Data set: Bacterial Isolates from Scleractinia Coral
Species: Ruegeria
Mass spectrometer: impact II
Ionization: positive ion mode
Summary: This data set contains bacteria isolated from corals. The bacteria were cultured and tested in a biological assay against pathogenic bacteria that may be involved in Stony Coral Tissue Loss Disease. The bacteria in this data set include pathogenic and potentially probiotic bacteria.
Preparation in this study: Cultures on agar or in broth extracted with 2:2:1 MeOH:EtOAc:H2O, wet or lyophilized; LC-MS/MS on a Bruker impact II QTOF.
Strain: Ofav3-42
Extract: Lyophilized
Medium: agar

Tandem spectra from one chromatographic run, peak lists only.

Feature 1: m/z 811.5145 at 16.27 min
Major [above 25% of base peak]	287.2039
Minor [below 25%]	811.5128 / 639.4999 / 259.2094 / 97.1014 / 83.0856

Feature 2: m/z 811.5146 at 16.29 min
Major [above 25% of base peak]	639.5009 / 287.2037
Minor [below 25%]	811.5137 / 259.2084 / 121.1001 / 97.1006 / 83.0848

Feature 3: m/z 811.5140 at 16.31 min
Major [above 25% of base peak]	639.5006 / 287.2036
Minor [below 25%]	811.5136 / 259.2095 / 97.1007 / 83.0854

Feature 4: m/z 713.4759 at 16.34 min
Major [above 25% of base peak]	713.4759 / 220.1693 / 156.0324
Minor [below 25%]	711.4617 / 392.2475 / 357.1842 / 304.2277 / 238.1798 / 218.1544 / 178.0143

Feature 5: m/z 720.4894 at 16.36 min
Major [above 25% of base peak]	720.4891 / 287.2039 / 156.0325 / 138.0220
Minor [below 25%]	672.4864 / 442.2292 / 424.2188 / 392.2473 / 259.2099 / 158.0287 / 95.0852

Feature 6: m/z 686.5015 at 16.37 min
Major [above 25% of base peak]	156.0323 / 138.0218
Minor [below 25%]	686.5007 / 684.4858 / 410.2567 / 408.2423 / 392.2458 / 390.2309 / 376.2517 / 277.2530 / 158.0285 / 109.1012 / 95.0856

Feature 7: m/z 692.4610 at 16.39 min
Major [above 25% of base peak]	156.0322
Minor [below 25%]	692.4594 / 414.1974 / 396.1878 / 392.2464 / 231.1776 / 138.0217 / 109.1010 / 95.0854

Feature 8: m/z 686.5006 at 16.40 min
Major [above 25% of base peak]	156.0323 / 138.0221
Minor [below 25%]	686.5015 / 410.2567 / 408.2419 / 392.2450 / 390.2307 / 376.2516 / 279.2672 / 109.1012 / 95.0853

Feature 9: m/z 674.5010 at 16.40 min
Major [above 25% of base peak]	156.0323 / 138.0216
Minor [below 25%]	674.5013 / 672.4857 / 410.2573 / 392.2458 / 376.2509 / 265.2528 / 109.1013 / 95.0861

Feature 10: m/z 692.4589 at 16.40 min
Major [above 25% of base peak]	156.0324
Minor [below 25%]	692.4598 / 414.1982 / 396.1881 / 392.2470 / 231.1776 / 95.0852

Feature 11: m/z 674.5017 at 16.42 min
Major [above 25% of base peak]	392.2466 / 156.0322 / 138.0216
Minor [below 25%]	674.5009 / 410.2568 / 376.2513 / 374.2373 / 265.2522 / 158.0285 / 95.0851

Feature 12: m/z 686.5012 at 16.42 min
Major [above 25% of base peak]	390.2307 / 156.0322 / 138.0217
Minor [below 25%]	686.5016 / 410.2554 / 408.2416 / 392.2451 / 279.2685 / 109.1007 / 95.0855 / 81.0699

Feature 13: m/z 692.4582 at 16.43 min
Major [above 25% of base peak]	396.1870 / 156.0322
Minor [below 25%]	692.4606 / 414.1966 / 392.2466 / 158.0286 / 95.0851

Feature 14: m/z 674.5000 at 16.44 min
Major [above 25% of base peak]	392.2464 / 156.0323 / 138.0217
Minor [below 25%]	674.5009 / 410.2569 / 376.2518 / 374.2360 / 265.2525 / 95.0851

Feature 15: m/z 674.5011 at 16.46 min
Major [above 25% of base peak]	392.2470 / 156.0326 / 138.0219
Minor [below 25%]	674.5016 / 410.2569 / 376.2527 / 374.2362 / 265.2527 / 157.0350 / 95.0854

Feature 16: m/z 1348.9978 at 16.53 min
Major [above 25% of base peak]	674.5012 / 410.2573 / 392.2466
Minor [below 25%]	265.2523 / 156.0326

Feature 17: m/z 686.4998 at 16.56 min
Major [above 25% of base peak]	156.0323
Minor [below 25%]	686.5011 / 408.2421 / 390.2306 / 95.0854 / 81.0697

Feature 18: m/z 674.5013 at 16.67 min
Major [above 25% of base peak]	392.2463 / 156.0323 / 138.0219
Minor [below 25%]	674.5016 / 410.2569 / 374.2360 / 265.2527 / 157.0349

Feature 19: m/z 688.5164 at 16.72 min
Major [above 25% of base peak]	392.2464 / 156.0321 / 138.0217
Minor [below 25%]	688.5171 / 410.2568 / 374.2348

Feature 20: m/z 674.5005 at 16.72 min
Major [above 25% of base peak]	410.2576 / 392.2465 / 156.0323 / 138.0218
Minor [below 25%]	674.5034 / 374.2363 / 95.0858

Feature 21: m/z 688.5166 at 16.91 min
Major [above 25% of base peak]	410.2570 / 392.2469 / 156.0325 / 138.0219
Minor [below 25%]	688.5176 / 374.2364 / 279.2684 / 157.0349

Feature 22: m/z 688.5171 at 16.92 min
Major [above 25% of base peak]	410.2570 / 392.2467 / 156.0325 / 138.0219
Minor [below 25%]	688.5173 / 374.2362 / 279.2684 / 157.0352

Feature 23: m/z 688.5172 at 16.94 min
Major [above 25% of base peak]	410.2567 / 392.2462 / 156.0322 / 138.0216
Minor [below 25%]	688.5170 / 374.2349 / 279.2681 / 157.0346

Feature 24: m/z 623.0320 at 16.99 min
Major [above 25% of base peak]	558.0170 / 540.0068 / 477.9891 / 475.9933 / 455.9871 / 415.9731 / 413.9770 / 393.9702 / 351.9596 / 331.9533
Minor [below 25%]	373.9641 / 353.9558 / 349.9655 / 333.9494 / 311.9482 / 290.9272 / 289.9429 / 287.9476 / 274.9321 / 269.9362 / 248.9797 / 125.9912

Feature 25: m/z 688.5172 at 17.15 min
Major [above 25% of base peak]	410.2568 / 392.2466 / 156.0324 / 138.0219
Minor [below 25%]	688.5172 / 374.2364 / 279.2677 / 166.0170 / 157.0351

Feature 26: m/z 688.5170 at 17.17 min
Major [above 25% of base peak]	410.2563 / 392.2462 / 156.0324 / 138.0219
Minor [below 25%]	688.5166 / 374.2363 / 279.2681 / 157.0350

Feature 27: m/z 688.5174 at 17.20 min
Major [above 25% of base peak]	410.2568 / 392.2464 / 156.0324 / 138.0217
Minor [below 25%]	688.5170 / 374.2362 / 279.2685 / 157.0351

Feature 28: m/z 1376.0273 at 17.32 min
Major [above 25% of base peak]	688.5173 / 410.2574 / 392.2467
Minor [below 25%]	1376.0238 / 156.0326

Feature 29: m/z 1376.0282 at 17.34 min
Major [above 25% of base peak]	688.5172 / 410.2570 / 392.2467
Minor [below 25%]	156.0324

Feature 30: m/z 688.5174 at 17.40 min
Major [above 25% of base peak]	410.2570 / 392.2466 / 156.0323 / 138.0217
Minor [below 25%]	688.5174 / 374.2359 / 279.2679 / 157.0349

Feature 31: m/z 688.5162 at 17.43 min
Major [above 25% of base peak]	410.2571 / 392.2468 / 156.0325 / 138.0218
Minor [below 25%]	688.5165 / 374.2361 / 279.2681 / 157.0349

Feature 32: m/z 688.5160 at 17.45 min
Major [above 25% of base peak]	392.2469 / 156.0326 / 138.0220
Minor [below 25%]	688.5169 / 410.2575 / 374.2362 / 279.2683 / 157.0345

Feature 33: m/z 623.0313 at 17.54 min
Major [above 25% of base peak]	558.0176 / 540.0068 / 477.9898 / 475.9933 / 455.9881 / 413.9768 / 393.9712 / 331.9538
Minor [below 25%]	415.9726 / 395.9658 / 373.9641 / 353.9551 / 351.9600 / 333.9497 / 309.9514 / 290.9277 / 289.9439 / 287.9482 / 274.9322 / 269.9370 / 267.9420 / 125.9915

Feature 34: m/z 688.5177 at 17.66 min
Major [above 25% of base peak]	392.2466 / 156.0323 / 138.0216
Minor [below 25%]	688.5178 / 410.2570 / 374.2354 / 279.2686 / 157.0346

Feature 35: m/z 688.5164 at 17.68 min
Major [above 25% of base peak]	392.2466 / 156.0323 / 138.0219
Minor [below 25%]	688.5174 / 410.2570 / 374.2363 / 279.2684 / 158.0290

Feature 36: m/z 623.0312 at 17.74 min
Major [above 25% of base peak]	558.0165 / 540.0057 / 477.9891 / 475.9932 / 455.9876 / 415.9713 / 413.9769 / 393.9706 / 351.9601 / 331.9537 / 289.9430
Minor [below 25%]	395.9667 / 373.9637 / 353.9556 / 333.9508 / 290.9276 / 287.9471 / 274.9318 / 269.9371 / 267.9412 / 248.9794 / 125.9913

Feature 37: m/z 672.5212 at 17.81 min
Major [above 25% of base peak]	376.2519 / 156.0325
Minor [below 25%]	672.5223 / 394.2619

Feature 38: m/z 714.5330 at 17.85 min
Major [above 25% of base peak]	436.2726 / 418.2621 / 156.0323
Minor [below 25%]	714.5333 / 279.2712 / 95.0855 / 81.0699

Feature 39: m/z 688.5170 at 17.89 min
Major [above 25% of base peak]	410.2570 / 392.2467 / 156.0324 / 138.0218
Minor [below 25%]	688.5171 / 374.2366 / 279.2682 / 158.0287

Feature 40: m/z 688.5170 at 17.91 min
Major [above 25% of base peak]	410.2568 / 392.2462 / 156.0323 / 138.0219
Minor [below 25%]	688.5173 / 374.2362 / 279.2680 / 158.0289

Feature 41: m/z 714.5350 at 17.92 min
Major [above 25% of base peak]	436.2735 / 418.2621 / 156.0324
Minor [below 25%]	714.5333 / 95.0857

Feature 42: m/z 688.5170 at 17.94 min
Major [above 25% of base peak]	410.2566 / 392.2466 / 156.0323 / 138.0217
Minor [below 25%]	688.5166 / 374.2365 / 279.2682

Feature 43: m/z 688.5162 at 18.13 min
Major [above 25% of base peak]	392.2465 / 156.0325
Minor [below 25%]	688.5184 / 410.2576 / 95.0846

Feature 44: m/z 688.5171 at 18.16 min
Major [above 25% of base peak]	392.2460 / 156.0326
Minor [below 25%]	688.5192 / 410.2571 / 279.2680

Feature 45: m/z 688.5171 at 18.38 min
Major [above 25% of base peak]	392.2462 / 156.0324
Minor [below 25%]	688.5164 / 410.2572 / 158.0294

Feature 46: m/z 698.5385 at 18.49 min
Major [above 25% of base peak]	402.2664 / 156.0323
Minor [below 25%]	698.5375 / 434.2938 / 420.2776

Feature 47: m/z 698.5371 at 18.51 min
Major [above 25% of base peak]	156.0326
Minor [below 25%]	698.5385 / 420.2779 / 402.2676 / 138.0220

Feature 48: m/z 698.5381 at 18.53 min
Major [above 25% of base peak]	402.2675 / 156.0325
Minor [below 25%]	698.5392 / 420.2783 / 138.0221

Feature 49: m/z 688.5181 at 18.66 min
Major [above 25% of base peak]	410.2566 / 392.2473 / 156.0326
Minor [below 25%]	688.5179 / 279.2678 / 83.0850

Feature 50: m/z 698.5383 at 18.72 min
Major [above 25% of base peak]	402.2675 / 156.0322
Minor [below 25%]	698.5382 / 434.2938 / 420.2773

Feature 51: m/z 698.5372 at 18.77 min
Major [above 25% of base peak]	402.2676 / 156.0324
Minor [below 25%]	698.5392 / 434.2951 / 420.2784 / 138.0221

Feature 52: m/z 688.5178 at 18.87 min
Major [above 25% of base peak]	392.2468 / 156.0325
Minor [below 25%]	688.5175 / 410.2573 / 158.0299

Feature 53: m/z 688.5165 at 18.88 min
Major [above 25% of base peak]	392.2473 / 156.0325
Minor [below 25%]	688.5164 / 410.2569 / 158.0292

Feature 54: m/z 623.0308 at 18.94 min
Major [above 25% of base peak]	558.0176 / 540.0067 / 477.9899 / 475.9938 / 455.9881 / 415.9728 / 413.9767 / 393.9705 / 331.9534
Minor [below 25%]	395.9673 / 373.9645 / 353.9556 / 351.9605 / 333.9496 / 311.9471 / 290.9274 / 289.9438 / 287.9467 / 274.9331 / 269.9367 / 267.9418 / 125.9913

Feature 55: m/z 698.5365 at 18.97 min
Major [above 25% of base peak]	402.2665 / 156.0323
Minor [below 25%]	698.5374 / 434.2933 / 420.2777

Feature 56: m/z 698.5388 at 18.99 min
Major [above 25% of base peak]	156.0324
Minor [below 25%]	698.5378 / 434.2932 / 420.2778 / 402.2675 / 138.0218

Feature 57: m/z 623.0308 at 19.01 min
Major [above 25% of base peak]	623.0313 / 558.0165 / 540.0067 / 477.9890 / 475.9937 / 455.9863 / 415.9732 / 413.9768 / 393.9703 / 331.9532
Minor [below 25%]	395.9664 / 373.9652 / 353.9557 / 351.9601 / 333.9499 / 311.9470 / 291.9377 / 289.9429 / 279.1147 / 269.9373 / 223.0513 / 125.9914

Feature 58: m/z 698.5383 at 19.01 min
Major [above 25% of base peak]	402.2676 / 156.0324
Minor [below 25%]	698.5378 / 434.2933 / 420.2772 / 138.0218 / 95.0859

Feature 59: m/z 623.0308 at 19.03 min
Major [above 25% of base peak]	623.0315 / 558.0165 / 540.0051 / 477.9887 / 475.9937 / 455.9872 / 415.9716 / 413.9761 / 393.9704 / 331.9534
Minor [below 25%]	395.9667 / 373.9628 / 353.9548 / 351.9601 / 333.9496 / 291.9382 / 289.9430 / 287.9474 / 279.1145 / 269.9364 / 223.0517 / 125.9912

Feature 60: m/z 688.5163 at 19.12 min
Major [above 25% of base peak]	392.2472 / 156.0322
Minor [below 25%]	688.5165 / 410.2575 / 97.1005 / 83.0854

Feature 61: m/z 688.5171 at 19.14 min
Major [above 25% of base peak]	392.2467 / 156.0325
Minor [below 25%]	688.5178 / 410.2574

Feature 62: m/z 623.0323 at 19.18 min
Major [above 25% of base peak]	558.0180 / 540.0065 / 477.9894 / 475.9939 / 455.9871 / 415.9722 / 413.9773 / 393.9710 / 331.9538
Minor [below 25%]	395.9670 / 373.9645 / 353.9554 / 351.9604 / 333.9496 / 329.9584 / 311.9489 / 290.9276 / 289.9431 / 274.9319 / 269.9370 / 267.9414 / 125.9918

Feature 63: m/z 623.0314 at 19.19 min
Major [above 25% of base peak]	558.0173 / 540.0065 / 477.9895 / 475.9943 / 455.9877 / 415.9722 / 413.9775 / 393.9710 / 331.9537
Minor [below 25%]	395.9679 / 373.9651 / 353.9560 / 351.9605 / 333.9490 / 311.9480 / 309.9520 / 290.9274 / 289.9435 / 287.9472 / 274.9324 / 269.9377 / 125.9914
